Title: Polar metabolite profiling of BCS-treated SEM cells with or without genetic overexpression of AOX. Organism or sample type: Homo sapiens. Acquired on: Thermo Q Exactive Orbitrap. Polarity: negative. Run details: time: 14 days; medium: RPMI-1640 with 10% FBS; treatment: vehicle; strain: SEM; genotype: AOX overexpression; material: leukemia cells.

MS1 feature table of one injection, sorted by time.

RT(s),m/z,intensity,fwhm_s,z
254,207.982,1.4e6,6,-
254,170.991,1.3e6,7,-
254,275.013,6.4e5,6,-
255,189.979,1.3e6,9,-
256,257.863,1.0e6,3,-
257,198.986,9.0e5,12,-
259,228.008,1.1e6,15,-
259,263.972,9.1e5,7,-
261,141.985,9.0e5,9,-
262,138.942,1.0e6,23,-
262,139.029,9.8e5,23,-
264,260.013,7.6e5,16,-
264,154.995,1.2e6,16,-
265,228.997,1.1e6,16,-
265,351.010,6.9e5,6,-
267,812.924,1.4e6,7,-
267,258.873,7.7e5,4,-
267,215.987,6.6e5,6,-
268,88.107,1.1e6,9,-
270,218.990,1.3e6,6,-
271,164.017,1.4e6,6,-
271,175.486,1.3e6,13,-
273,139.029,1.2e6,15,-
273,289.953,1.0e6,4,-
273,246.985,9.8e5,16,-
274,303.957,7.0e5,31,-
274,259.094,7.7e5,5,-
275,263.973,8.2e5,9,-
277,154.993,1.3e6,9,-
277,228.008,1.3e6,20,-
277,289.953,1.2e6,4,-
277,260.969,1.1e6,7,-
278,123.009,1.2e6,9,-
281,170.991,1.3e6,22,-
281,151.994,1.2e6,6,-
283,429.936,9.7e5,4,-
287,263.973,8.2e5,18,-
289,338.958,9.9e5,9,-
292,88.106,1.4e6,7,-
292,241.974,1.3e6,4,-
292,305.978,1.2e6,9,-
292,138.942,9.4e5,9,-
295,151.994,1.0e6,6,-
296,260.013,8.0e5,6,-
300,259.949,5.3e5,15,-
302,303.957,8.5e5,12,-
303,228.008,1.2e6,9,-
306,260.013,9.2e5,9,-
306,246.985,1.0e6,13,-
309,78.905,1.3e6,102,-
312,138.942,1.1e6,12,-
312,201.996,8.6e5,7,-
312,263.972,8.5e5,13,-
314,88.218,9.2e5,6,-
314,258.874,9.1e5,5,-
315,243.988,1.2e6,56,-
316,275.013,1.1e6,16,-
316,229.998,1.0e6,4,-
319,108.003,1.3e6,10,-
322,138.943,1.2e6,6,-
322,197.006,1.1e6,9,-
322,167.005,1.0e6,6,-
324,275.013,1.1e6,4,-
324,263.973,7.7e5,6,-
325,394.740,1.4e6,4,-
327,200.013,1.3e6,12,-
328,275.013,9.8e5,4,-
328,138.968,1.4e6,19,-
328,214.995,1.4e6,9,-
328,108.003,1.3e6,6,-
331,243.985,1.3e6,9,-
335,138.942,1.2e6,7,-
337,305.978,1.4e6,9,-
337,154.993,1.4e6,10,-
338,206.990,1.4e6,12,-
338,353.974,1.1e6,9,-
340,258.026,1.4e6,20,-
340,247.977,1.2e6,4,-
341,243.989,1.0e6,9,-
342,229.999,8.0e5,7,-
343,241.974,1.1e6,6,-
344,138.968,1.4e6,6,-
347,306.842,6.3e5,3,-
347,126.986,1.2e6,7,-
347,182.995,1.1e6,16,-
347,812.923,9.8e5,18,-
348,395.036,1.4e6,3,-
349,273.005,1.3e6,7,-
349,283.264,1.1e6,73,-
349,273.999,1.0e6,22,-
349,416.947,8.8e5,2,-
349,183.987,6.5e5,12,-
349,299.034,4.7e5,6,-
350,182.999,1.4e6,12,-
350,75.009,8.4e5,18,-
350,761.971,5.7e5,25,-
350,199.170,5.5e5,139,-
350,587.995,4.8e5,24,1
350,625.951,4.2e5,18,-
350,93.034,4.1e5,10,-
350,278.011,3.2e5,2,-
351,394.897,5.8e5,7,-
351,382.964,2.2e5,18,-
352,379.978,1.2e6,15,-
352,145.014,8.7e5,6,-
352,286.919,5.1e5,58,-
352,139.005,4.4e5,13,-
352,108.003,4.3e5,9,-
352,166.015,3.3e5,6,-
352,288.917,3.3e5,19,-
352,169.000,3.1e5,24,-
352,196.040,3.1e5,22,-
352,257.874,2.9e5,3,-
352,378.970,2.4e5,17,-
352,271.035,1.7e5,9,-
352,237.124,1.6e5,24,-
353,365.997,6.4e5,9,-
353,246.005,1.8e5,6,-
353,91.022,1.1e6,18,-
353,168.008,6.0e5,24,-
353,293.176,4.4e5,85,-
353,199.991,2.7e5,15,-
353,584.976,2.4e5,21,-
353,125.047,2.2e5,7,-
353,297.047,1.8e5,9,-
353,143.071,1.7e5,9,-
353,125.010,1.3e5,6,-
353,277.144,1.1e5,7,-
355,165.997,6.0e5,19,-
355,129.056,2.4e5,137,-
355,139.010,1.5e5,7,-
356,258.094,1.5e5,6,-
356,87.009,8.9e5,7,-
356,120.999,6.5e5,9,-
356,369.004,2.8e5,22,-
356,284.268,2.7e5,19,-
356,114.019,2.7e5,15,-
356,165.019,2.6e5,10,-
356,122.007,2.0e5,10,-
356,103.040,1.8e5,9,-
356,418.044,1.8e5,6,-
356,241.020,1.6e5,7,-
356,291.007,1.5e5,4,-
356,95.980,1.3e5,7,-
356,249.150,1.1e5,7,-
358,129.092,3.6e5,140,-
358,76.970,2.2e5,10,-
358,199.022,2.0e5,9,-
358,193.024,1.9e5,6,-
358,264.160,1.8e5,18,-
358,156.001,1.6e5,10,-
358,185.155,1.2e5,7,-
359,246.023,4.8e5,58,-
359,557.023,2.1e5,5,-
359,368.010,4.9e5,39,-
359,289.037,4.2e5,22,-
359,144.030,3.3e5,28,-
359,131.023,3.1e5,24,-
359,242.176,1.6e5,15,-
359,339.200,1.3e5,3,-
359,301.012,1.0e5,4,-
360,373.022,4.8e5,19,-
360,220.179,3.9e5,25,-
360,108.003,3.2e5,7,-
360,228.993,2.5e5,22,-
360,84.332,2.3e5,6,-
360,154.048,1.5e5,10,-
362,395.174,7.9e5,3,-
362,395.035,6.9e5,6,-
362,257.953,6.7e5,6,-
362,426.937,6.7e5,3,-
362,277.994,4.2e5,3,-
362,245.981,4.0e5,3,-
362,258.091,2.8e5,3,-
362,244.974,2.4e5,3,-
362,153.993,5.3e5,6,-
362,178.992,5.3e5,28,-
362,256.236,4.3e5,67,-
362,229.977,4.1e5,17,-
362,394.761,4.1e5,6,-
362,348.996,2.9e5,6,-
362,73.029,2.9e5,21,-
362,325.185,2.8e5,17,-
362,152.985,2.7e5,6,-
362,321.046,2.6e5,22,-
362,90.028,1.9e5,52,-
362,88.988,1.9e5,30,-
362,210.983,1.8e5,13,-
362,608.975,1.5e5,14,-
362,415.009,1.5e5,19,-
362,244.007,1.5e5,4,-
362,103.004,1.3e5,24,-
362,171.015,1.3e5,6,-
362,94.996,1.3e5,12,-
362,100.004,1.3e5,27,-
362,381.078,1.2e5,15,-
362,241.217,1.2e5,48,-
362,372.026,1.2e5,9,-
362,230.019,1.1e5,7,-
362,274.988,1.0e5,4,-
